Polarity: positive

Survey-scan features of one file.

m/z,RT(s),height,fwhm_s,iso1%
694.677,46,1.4e2,3,-
946.557,46,1.3e2,2,-
780.627,46,1.1e2,3,-
510.783,46,8.2e1,2,-
526.752,47,3.9e2,3,-
274.875,47,3.3e2,4,-
528.751,47,1.8e2,4,-
778.635,47,1.1e2,2,-
696.677,47,1.1e2,3,-
1032.513,47,1.0e2,2,-
1284.385,47,6.1e1,3,-
122.922,47,1.1e3,4,-
124.925,47,2.1e2,4,-
374.808,47,1.9e2,3,-
626.689,47,1.9e2,2,-
700.636,47,1.4e2,3,-
712.650,47,1.3e2,3,-
1222.380,47,9.2e1,2,-
868.564,47,8.8e1,3,-
1292.357,47,6.6e1,2,-
290.843,48,3.2e3,3,-
542.725,48,1.2e3,4,8
292.846,48,1.1e3,3,-
458.765,48,9.0e2,3,-
208.885,48,5.6e2,3,-
460.765,48,4.3e2,4,-
632.648,48,2.8e2,3,-
718.608,48,1.9e2,4,-
794.610,48,1.6e2,3,-
546.724,48,1.5e2,3,-
796.605,48,1.4e2,3,-
291.851,48,1.4e2,3,-
1052.462,48,1.2e2,3,-
207.895,48,9.3e1,3,-
1050.464,48,7.2e1,3,-
448.755,48,7.2e1,4,-
1090.442,48,6.9e1,3,-
1006.496,48,5.9e1,4,-
212.848,49,4.7e2,2,-
222.030,49,2.3e2,2,-
175.117,49,1.7e2,2,-
446.754,50,1.8e2,2,-
184.074,50,1.4e2,3,-
305.136,50,1.4e2,3,-
186.019,50,9.8e1,4,-
258.110,51,2.0e2,3,-
148.057,51,6.2e2,3,-
130.047,51,4.3e2,4,-
102.055,51,1.7e2,3,-
104.071,51,1.6e2,2,-
149.065,51,6.3e1,2,-
147.076,52,2.4e2,4,-
219.027,52,1.6e2,5,-
215.019,52,1.2e2,3,-
455.111,54,4.6e2,3,-
138.052,54,4.0e2,2,-
263.015,55,5.0e2,12,-
116.069,55,3.9e2,3,-
247.043,55,9.9e1,3,-
111.045,55,7.0e1,2,-
161.091,55,7.0e1,3,-
490.178,56,2.0e2,5,-
489.186,56,1.1e2,3,-
543.124,56,1.0e3,3,22
382.079,56,7.4e2,5,-
383.079,56,5.6e2,7,-
335.065,56,4.6e2,3,-
365.102,56,3.6e2,5,-
705.178,56,2.8e2,2,-
685.233,56,1.4e2,2,36
1065.301,56,1.4e2,3,43
523.180,56,1.2e2,2,-
707.202,56,9.7e1,4,29
527.147,56,8.0e1,3,-
885.240,56,7.8e1,3,-
109.028,56,5.9e1,2,-
325.109,57,6.0e2,2,-
343.123,57,3.2e2,2,-
127.038,57,3.1e2,3,-
145.051,57,2.1e2,3,-
123.055,57,1.5e2,2,-
163.061,57,1.3e2,3,-
712.190,57,9.3e1,3,-
783.206,57,8.0e1,4,-
576.091,57,7.2e1,6,-
883.246,57,6.7e1,3,56
1408.422,57,6.0e1,3,-
381.060,57,2.9e3,3,-
348.067,57,7.8e2,2,-
276.119,57,3.9e2,4,-
723.191,57,3.3e2,4,29
484.116,57,1.2e2,3,-
541.131,57,8.7e1,3,-
576.098,57,8.1e1,4,-
558.082,57,7.5e1,2,-
136.064,57,5.7e1,3,-
738.147,58,1.4e2,4,59
476.159,58,7.6e1,3,-
514.129,58,6.7e1,3,-
366.112,58,6.2e1,4,-
396.029,58,6.8e1,5,-
460.199,60,5.6e1,2,-
118.086,61,8.3e1,4,-
277.969,67,8.7e1,5,-
277.030,67,6.1e1,7,-
276.121,71,8.0e1,4,-
118.087,78,1.3e2,3,-
348.065,78,9.5e2,3,16
161.090,79,5.9e1,3,-
185.009,81,1.0e2,8,-
169.011,82,8.6e1,4,-
133.031,86,9.3e1,5,-
150.058,86,1.3e2,5,16
242.990,89,2.1e2,4,-
449.970,89,1.1e2,4,-
113.023,89,9.2e1,3,-
125.024,89,9.0e1,3,-
141.018,89,8.5e1,4,-
143.034,89,8.4e1,3,-
227.016,89,7.8e1,2,-
169.012,89,2.9e2,3,-
337.086,90,2.6e2,4,-
440.980,90,7.8e1,3,-
393.981,90,2.9e2,3,-
129.018,90,2.5e2,4,12
437.971,90,2.3e2,3,-
438.978,90,2.2e2,3,-
322.082,90,9.1e1,4,-
409.020,90,9.1e1,2,-
111.008,90,9.0e1,4,-
157.013,90,7.4e1,5,16
139.002,91,2.3e2,3,-
157.017,91,6.1e1,6,-
123.043,102,2.4e2,8,-
165.054,102,2.3e2,8,15
141.959,108,6.2e1,8,-
514.119,109,5.9e1,5,-
322.082,109,2.5e2,4,-
643.167,109,8.8e1,5,-
322.588,109,6.9e1,2,-
330.058,110,1.2e2,5,-
332.135,110,2.2e2,3,-
113.033,111,6.9e1,4,-
182.077,113,5.2e2,3,-
165.052,113,3.8e2,4,-
307.077,113,3.6e2,3,28
613.153,113,3.0e2,3,-
136.075,113,2.2e2,3,-
484.111,113,1.0e2,4,-
123.045,113,9.2e1,4,-
308.082,113,9.0e1,5,-
346.051,114,1.5e2,3,-
101.023,114,1.4e2,4,-
132.100,118,3.1e2,4,-
348.069,118,2.7e2,3,-
136.061,119,2.7e2,3,-
269.106,120,2.6e2,4,19
269.111,120,2.5e2,4,-
229.156,130,7.6e1,4,-
158.963,135,7.1e1,24,-
141.960,136,5.7e1,73,-
158.963,149,7.6e1,5,-
120.078,153,5.3e2,3,-
167.093,153,1.2e2,3,-
121.085,154,9.6e1,2,-
158.962,157,7.8e1,11,-
220.117,163,2.9e2,2,-
308.091,163,5.8e1,3,-
219.134,164,1.3e2,3,-
219.049,167,1.3e2,3,-
219.050,171,1.3e2,3,-
203.136,172,7.7e1,2,-
474.171,177,2.8e2,3,-
448.193,189,3.7e2,3,22
188.067,193,4.9e2,3,17
205.096,193,2.1e2,3,-
307.169,194,7.4e1,5,-
561.237,196,1.5e2,3,25
158.962,198,8.7e1,46,-
231.171,201,1.2e2,3,-
611.162,212,6.4e1,2,-
613.130,217,8.2e1,4,33
563.138,217,8.0e1,4,-
581.138,217,4.4e3,3,31
1161.284,217,1.0e2,2,-
607.605,217,5.7e1,4,-
438.185,219,6.4e1,4,-
595.156,228,1.8e2,3,-
580.135,229,1.2e2,7,-
613.133,229,9.8e1,6,-
406.165,230,7.5e1,8,-
727.196,231,6.6e1,3,-
581.139,232,4.3e3,3,32
563.137,232,1.3e2,3,-
1161.284,232,9.7e1,3,-
634.058,232,6.6e1,4,-
580.148,233,9.4e1,4,-
565.143,233,4.4e3,4,39
547.138,234,1.8e2,3,-
209.153,235,6.1e1,3,-
